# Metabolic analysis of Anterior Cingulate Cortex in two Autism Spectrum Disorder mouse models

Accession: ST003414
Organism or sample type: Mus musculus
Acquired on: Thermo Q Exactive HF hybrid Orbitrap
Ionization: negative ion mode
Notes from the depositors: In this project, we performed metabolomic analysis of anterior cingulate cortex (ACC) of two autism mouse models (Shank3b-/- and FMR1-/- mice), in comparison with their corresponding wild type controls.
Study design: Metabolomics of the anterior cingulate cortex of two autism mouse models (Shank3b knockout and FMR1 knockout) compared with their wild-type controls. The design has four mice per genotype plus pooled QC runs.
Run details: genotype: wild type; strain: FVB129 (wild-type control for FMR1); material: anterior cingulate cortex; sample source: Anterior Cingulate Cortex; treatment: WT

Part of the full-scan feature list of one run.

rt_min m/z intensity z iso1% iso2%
15.38 532.3053 1.0e5 - - -
15.38 229.0261 9.4e4 - - -
15.38 673.4229 9.4e4 - - -
15.38 716.4156 8.9e4 - - -
15.39 349.2423 5.4e5 - - -
15.39 644.3948 2.4e5 - - -
15.39 896.4948 2.2e5 1 58 -
15.39 564.3319 2.1e5 - - -
15.39 846.5159 1.9e5 - - -
15.39 706.4314 1.5e5 - - -
15.39 953.4740 1.1e5 - - -
15.39 966.5298 1.0e5 - - -
15.41 383.1902 3.9e5 - - -
15.41 115.9436 2.4e5 - - -
15.41 604.3639 2.0e5 - - -
15.41 947.5154 1.9e5 - - -
15.41 776.4381 1.6e5 - - -
15.41 732.4471 1.5e5 - - -
15.41 614.3473 1.3e5 - - -
15.41 185.1551 1.2e5 - - -
15.41 228.2055 1.0e5 - - -
15.41 189.0366 8.8e4 - - -
15.42 333.2808 3.8e5 - - -
15.42 810.4937 2.2e5 1 49 -
15.42 530.3263 1.7e5 - - -
15.42 529.2815 1.6e5 - - -
15.42 281.6100 1.4e5 - - -
15.42 660.3893 1.2e5 - - -
15.42 134.9931 1.1e5 - - -
15.42 223.0071 8.3e4 - - -
15.44 898.5111 4.1e5 1 58 30
15.44 485.2740 2.5e5 - - -
15.44 828.5054 2.0e5 - - -
15.44 626.5647 1.4e5 - - -
15.44 402.3094 1.3e5 - - -
15.44 631.3816 1.3e5 - - -
15.44 363.2400 1.3e5 - - -
15.44 934.4570 1.2e5 1 94 -
15.44 381.2626 1.2e5 - - -
15.44 786.4940 1.1e5 - - -
15.44 207.0314 1.0e5 - - -
15.44 220.1793 1.0e5 - - -
15.44 213.1866 9.8e4 - - -
15.44 930.5728 8.6e4 - - -
15.44 767.4878 8.5e4 - - -
15.44 580.3268 8.0e4 - - -
15.46 567.5366 4.9e5 1 34 -
15.46 344.2863 3.6e5 - - -
15.46 758.3368 3.5e5 1 65 -
15.46 589.5190 3.4e5 - - -
15.46 403.3055 3.4e5 - - -
15.46 459.2274 2.7e5 - - -
15.46 460.2257 2.3e5 - - -
15.46 936.5786 2.1e5 1 58 -
15.46 853.5958 1.8e5 - - -
15.46 604.4314 1.6e5 - - -
15.46 696.4894 1.5e5 1 51 -
15.46 461.2239 1.4e5 - - -
15.46 585.1989 1.3e5 - - -
15.46 571.4952 1.3e5 - - -
15.46 128.9502 9.6e4 - - -
15.46 456.2546 8.4e4 - - -
15.47 677.5049 5.6e5 1 35 -
15.47 909.6557 4.7e5 1 54 -
15.47 429.3400 2.1e5 - - -
15.47 591.4129 1.9e5 - - -
15.47 474.1544 1.8e5 - - -
15.47 274.9723 1.8e5 - - -
15.47 679.4092 1.7e5 - - -
15.47 848.8087 1.7e5 - - -
15.47 605.4647 1.6e5 - - -
15.47 983.5441 1.5e5 1 78 -
15.47 392.2354 1.4e5 - - -
15.47 197.6355 1.4e5 - - -
15.47 600.5137 1.4e5 - - -
15.47 378.2192 1.1e5 - - -
15.47 407.2478 9.9e4 - - -
15.47 257.1765 9.8e4 - - -
15.47 419.2279 9.2e4 - - -
15.47 236.9779 8.7e4 - - -
15.47 380.2173 8.2e4 - - -
15.47 409.3694 8.2e4 - - -
15.47 971.5823 7.4e4 - - -
15.49 890.4674 3.3e5 1 59 -
15.49 665.3949 2.4e5 1 47 39
15.49 439.2377 1.8e5 - - -
15.49 723.4185 1.7e5 1 56 -
15.49 912.6178 1.7e5 1 57 -
15.49 183.0304 1.5e5 - - -
15.49 622.3736 1.3e5 - - -
15.49 350.2271 1.0e5 - - -
15.49 649.4360 1.0e5 - - -
15.49 437.2393 9.7e4 - - -
15.49 405.2120 8.9e4 - - -
15.49 610.5429 8.2e4 - - -
15.49 441.2171 8.0e4 - - -
15.50 856.5107 3.9e5 - - -
15.50 115.9446 1.9e5 - - -
15.50 451.2553 1.8e5 - - -
15.50 872.5337 1.3e5 - - -
15.50 338.2081 1.0e5 - - -
15.50 777.3432 9.8e4 - - -
15.50 265.1260 8.4e4 - - -
15.52 950.4729 1.9e5 - - -
15.52 858.5889 1.4e5 1 52 -
15.52 736.4944 1.3e5 - - -
15.52 369.3017 1.3e5 - - -
15.52 923.4746 7.5e4 - - -
15.54 670.4107 1.7e5 - - -
15.54 101.9245 1.1e5 - - -
15.54 610.4022 9.7e4 - - -
15.54 208.6330 9.5e4 - - -
15.54 572.3373 7.8e4 - - -
15.55 359.2962 4.8e5 1 24 -
15.55 951.4710 4.1e5 1 64 -
15.55 115.9231 2.1e5 - - -
15.55 1112.9947 1.0e5 - - -
15.55 792.4843 9.6e4 - - -
15.57 1090.9899 2.1e5 2 166 -
15.57 1063.0292 1.7e5 1 71 -
15.57 162.9314 9.6e4 - - -
15.57 750.5467 9.5e4 - - -
15.57 768.4855 9.4e4 - - -
15.57 674.4051 8.2e4 - - -
15.57 716.4151 7.8e4 - - -
15.57 344.1426 7.4e4 - - -
15.57 188.0404 7.2e4 - - -
15.58 311.2965 5.3e5 1 26 -
15.58 804.6149 4.1e5 - - -
15.58 760.5165 3.6e5 1 45 -
15.58 931.9992 1.5e5 - - -
15.58 714.4013 1.4e5 - - -
15.58 708.6848 1.3e5 3 94 -
15.58 488.2509 1.1e5 - - -
15.58 387.1481 8.6e4 - - -
15.60 763.3275 2.6e5 - - -
15.60 427.3231 8.7e4 - - -
15.60 320.0616 8.5e4 - - -
15.60 229.0261 7.7e4 - - -
15.60 313.0793 6.8e4 - - -
15.62 745.3712 3.2e5 - - -
15.62 800.9365 2.8e5 2 76 -
15.62 770.9258 2.3e5 2 100 -
15.62 747.3715 1.2e5 - - -
15.62 252.9290 1.0e5 - - -
15.62 848.5690 9.8e4 - - -
15.62 795.5650 9.3e4 - - -
15.62 311.0218 8.8e4 - - -
15.62 720.5090 7.2e4 - - -
15.63 297.2806 5.3e5 1 23 -
15.63 393.2689 2.7e5 1 21 -
15.63 862.5626 2.4e5 1 65 53
15.63 308.0413 8.0e4 - - -
15.63 586.3538 7.0e4 - - -
15.65 343.1409 3.1e5 - - -
15.65 217.8545 1.3e5 - - -
15.66 163.8408 2.5e5 - - -
15.66 229.9430 1.4e5 - - -
15.66 684.4257 1.2e5 - - -
15.66 174.9345 1.1e5 - - -
15.66 401.3395 1.1e5 - - -
15.66 199.8516 1.0e5 - - -
15.66 288.0352 7.5e4 - - -
15.66 201.8596 7.2e4 - - -
15.68 304.0532 1.3e5 - - -
15.68 119.9248 1.0e5 - - -
15.68 489.2480 8.3e4 - - -
15.70 912.5751 4.5e5 1 60 -
15.70 949.5316 3.1e5 1 54 -
15.70 683.4186 6.9e4 - - -
15.71 854.5220 4.0e5 1 57 -
15.71 814.5255 2.8e5 - - -
15.71 736.5757 2.4e5 1 50 -
15.71 933.5362 1.7e5 - - -
15.71 839.5288 1.5e5 - - -
15.71 647.3648 7.7e4 - - -
15.73 797.5370 4.5e5 - - -
15.73 830.5221 3.7e5 1 50 -
15.73 724.5318 1.8e5 1 44 -
15.73 257.2401 7.6e4 - - -
15.74 335.2964 1.9e5 - - -
15.74 165.8378 1.8e5 - - -
15.74 764.3293 1.7e5 1 75 -
15.74 821.5338 7.0e4 - - -
15.76 437.2952 2.0e5 - - -
15.76 817.6462 1.6e5 1 47 -
15.76 703.5540 1.1e5 - - -
15.76 707.3861 7.3e4 - - -
15.78 810.5316 6.1e5 1 48 14
15.78 798.5369 2.6e5 - - -
15.78 736.5315 1.0e5 - - -
15.78 409.3124 7.6e4 - - -
15.79 746.3731 1.8e5 - - -
15.79 381.3172 1.3e5 - - -
15.79 795.5047 1.2e5 - - -
15.81 880.5006 2.3e5 - - -
15.81 269.0099 9.0e4 - - -
15.81 499.2538 9.0e4 - - -
15.81 689.4071 6.9e4 - - -
15.83 747.4985 2.8e5 - - -
15.83 864.5430 1.3e5 1 60 -
15.83 710.4421 1.1e5 - - -
15.83 808.4794 9.7e4 - - -
15.83 793.5040 9.6e4 - - -
15.84 685.3536 4.1e5 - - -
15.84 931.5232 2.5e5 1 57 -
15.84 836.5079 2.4e5 1 55 -
15.84 858.6689 2.4e5 1 46 -
15.84 866.4670 2.0e5 1 63 -
15.84 115.8995 1.5e5 - - -
15.84 191.6355 1.2e5 - - -
15.84 826.5994 1.2e5 1 55 -
15.84 861.5498 1.1e5 - - -
15.84 481.3219 9.9e4 - - -
15.84 799.5395 9.3e4 - - -
15.84 848.5429 9.1e4 - - -
15.84 280.0335 7.7e4 - - -
15.84 325.0373 7.6e4 - - -
15.86 798.6490 4.2e5 1 54 16
15.86 805.6125 3.7e5 1 40 -
15.86 644.5041 3.6e5 1 42 -
15.86 812.5076 3.5e5 1 46 -
15.86 647.3312 2.9e5 - - -
15.86 1256.9312 1.6e5 - - -
15.86 775.5984 9.0e4 - - -
15.86 846.5534 7.8e4 - - -
15.87 838.5239 3.1e5 - - -
15.87 838.5636 3.0e5 1 55 -
15.87 773.5364 2.2e5 - - -
15.87 323.2963 1.1e5 - - -
15.87 310.0250 9.9e4 - - -
15.89 748.5007 1.2e5 - - -
15.89 691.3383 9.8e4 - - -
15.89 337.2140 7.0e4 - - -
15.91 648.3327 1.8e5 - - -
15.91 815.5300 1.5e5 - - -
15.91 267.0145 1.1e5 - - -
15.91 934.5398 9.4e4 - - -
15.91 129.0214 8.3e4 - - -
15.91 324.0407 8.3e4 - - -
15.91 821.5204 8.0e4 - - -
15.92 830.5925 1.4e5 1 45 -
15.92 782.4988 1.1e5 - - -
15.92 399.1706 9.9e4 - - -
15.92 115.9163 8.4e4 - - -
15.94 822.6161 2.9e5 1 21 -
15.94 683.4198 1.4e5 1 66 -
15.94 729.4701 1.1e5 - - -
15.94 752.5632 1.1e5 - - -
15.94 193.0156 1.0e5 - - -
15.94 792.9844 7.4e4 - - -
15.95 647.4675 6.2e5 1 45 -
15.95 778.5624 5.1e5 1 45 -
15.95 888.5784 3.9e5 1 47 37
15.95 718.5414 2.8e5 1 59 -
15.95 732.5574 2.0e5 1 55 -
15.95 198.1446 1.7e5 - - -
15.95 906.5723 1.5e5 1 48 -
15.95 874.5810 1.2e5 - - -
15.95 431.2191 1.2e5 - - -
15.95 842.5542 1.1e5 - - -
15.95 770.6167 1.1e5 - - -
15.95 872.5694 8.9e4 - - -
15.95 770.5352 8.4e4 - - -
15.95 198.3955 7.4e4 - - -
15.97 864.5066 2.6e5 1 59 -
15.97 914.5793 1.2e5 1 59 -
15.97 840.5384 1.1e5 - - -
15.97 725.4268 9.1e4 - - -
15.97 706.4808 8.3e4 - - -
15.97 649.3311 8.1e4 - - -
15.97 749.4317 7.7e4 - - -
15.99 209.0427 9.4e4 - - -
15.99 173.0283 7.7e4 - - -
15.99 903.4727 7.4e4 - - -
15.99 180.0386 6.8e4 - - -
16.00 896.6423 1.4e5 - - -
16.00 435.1341 1.4e5 - - -
16.00 266.0179 1.1e5 - - -
16.00 681.4233 1.1e5 - - -
16.00 804.5255 8.2e4 - - -
16.00 964.5400 7.7e4 - - -
16.00 748.4359 6.9e4 - - -
16.02 869.6138 6.2e5 1 31 -
16.02 908.6058 5.3e5 1 51 18
16.02 882.5217 3.0e5 - - -
16.02 115.9231 1.8e5 - - -
16.02 878.5970 1.4e5 1 63 -
16.02 831.5245 9.0e4 - - -
16.02 268.0135 8.4e4 - - -
16.02 824.5436 7.7e4 - - -
16.03 881.5167 2.6e5 - - -
16.05 396.3490 1.2e5 - - -
16.05 702.5460 1.1e5 - - -
16.05 938.4875 1.0e5 2 110 -
16.05 281.0300 8.7e4 - - -
16.05 466.3106 8.4e4 - - -
16.07 627.3828 6.0e5 - - -
16.07 897.6459 9.7e4 - - -
16.07 689.4064 9.4e4 - - -
16.07 797.5189 6.9e4 - - -
16.08 794.5008 4.4e5 1 43 -
16.08 889.5099 9.7e4 - - -
16.08 225.0029 8.4e4 - - -
16.10 465.3079 2.5e5 - - -
16.10 419.3027 1.0e5 - - -
16.10 673.3846 8.4e4 - - -
16.12 628.3834 2.0e5 - - -
16.13 890.5250 4.3e5 1 57 20
16.13 623.5382 3.5e5 1 36 -
16.13 226.1818 3.4e5 - - -
16.13 795.5529 3.3e5 - - -
16.13 932.5875 3.2e5 1 56 -
16.13 695.4686 3.0e5 1 59 -
16.13 200.9896 1.8e5 - - -
16.13 679.4089 1.7e5 - - -
16.13 725.3087 1.7e5 1 65 -
16.13 856.6087 1.5e5 1 59 -
16.13 783.4032 1.0e5 - - -
16.13 799.5358 9.6e4 - - -
16.13 722.4217 9.0e4 - - -
16.13 664.3982 8.1e4 - - -
16.13 738.3982 7.9e4 - - -
16.13 697.3840 7.1e4 - - -
16.15 661.3595 3.0e5 1 50 65
16.15 900.5981 3.0e5 - - -
16.15 168.9635 2.8e5 - - -
16.15 550.4042 2.7e5 - - -
16.15 665.3950 2.6e5 1 53 40
16.15 723.4188 2.0e5 1 52 -
16.15 688.3753 1.7e5 1 44 -
16.15 739.3960 1.4e5 1 65 54
16.15 649.4362 1.3e5 - - -
16.15 489.1662 1.2e5 - - -
16.15 151.8571 1.1e5 - - -
16.15 350.2268 1.0e5 - - -
16.15 485.2256 1.0e5 - - -
16.15 592.4149 8.7e4 - - -
16.15 753.3009 8.4e4 - - -
16.15 163.0049 8.0e4 - - -
16.15 405.2126 7.8e4 - - -
16.15 335.1852 7.7e4 - - -
16.16 204.8992 2.7e5 - - -
16.16 916.5937 2.7e5 1 54 -
16.16 971.5820 1.7e5 - - -
16.16 1298.2756 1.5e5 - - -
16.16 991.5417 1.3e5 - - -
16.16 759.3887 1.3e5 1 77 -
16.16 865.5776 1.1e5 - - -
16.16 995.5547 1.1e5 1 75 -
16.16 380.2169 9.6e4 - - -
16.16 155.0116 9.3e4 - - -
16.16 1433.0603 9.2e4 1 107 -
16.16 709.4032 8.3e4 - - -
16.16 378.2193 7.9e4 - - -
16.16 387.3280 7.4e4 - - -
16.16 636.4218 6.8e4 - - -
16.18 204.6482 5.5e5 - - -
16.18 700.4214 3.0e5 - - -
16.18 239.0602 2.4e5 - - -
16.18 204.6544 2.0e5 - - -
16.18 671.3880 2.0e5 - - -
16.18 259.9997 1.9e5 - - -
16.18 755.4846 1.8e5 1 66 -
16.18 868.5736 1.6e5 - - -
16.18 819.6871 1.5e5 - - -
16.18 441.2173 1.4e5 - - -
16.18 215.0053 1.4e5 - - -
16.18 635.4579 1.2e5 1 52 -
16.18 771.4801 1.1e5 - - -
16.18 475.1507 9.8e4 - - -
16.18 204.9054 9.6e4 - - -
16.18 915.5260 9.6e4 - - -
16.18 224.0285 8.8e4 - - -
16.18 335.3173 8.0e4 - - -
16.18 419.2281 8.0e4 - - -
16.18 819.6699 7.9e4 - - -
16.18 702.3650 7.6e4 - - -
16.19 758.5725 6.0e5 1 44 13
16.19 641.3985 5.1e5 1 38 -
16.19 473.1531 4.6e5 - - -
16.19 911.6165 4.5e5 1 69 40
16.19 561.4208 4.5e5 1 48 18
16.19 732.4957 2.8e5 1 45 -
16.19 796.5509 2.5e5 1 36 -
16.19 728.5265 2.3e5 1 36 -
16.19 501.1843 2.1e5 - - -
16.19 862.4351 2.1e5 1 57 -
16.19 621.4424 2.0e5 - - -
16.19 901.5996 1.7e5 - - -
16.19 687.3521 1.4e5 - - -
16.19 806.5013 1.2e5 - - -
16.19 833.6402 1.0e5 - - -
16.19 635.4218 9.1e4 - - -
16.19 584.3843 8.3e4 - - -
16.19 123.0639 7.8e4 - - -
16.21 379.2154 3.1e5 - - -
16.21 697.4224 3.0e5 1 62 -
16.21 911.5622 2.4e5 - - -
16.21 182.9791 2.2e5 - - -
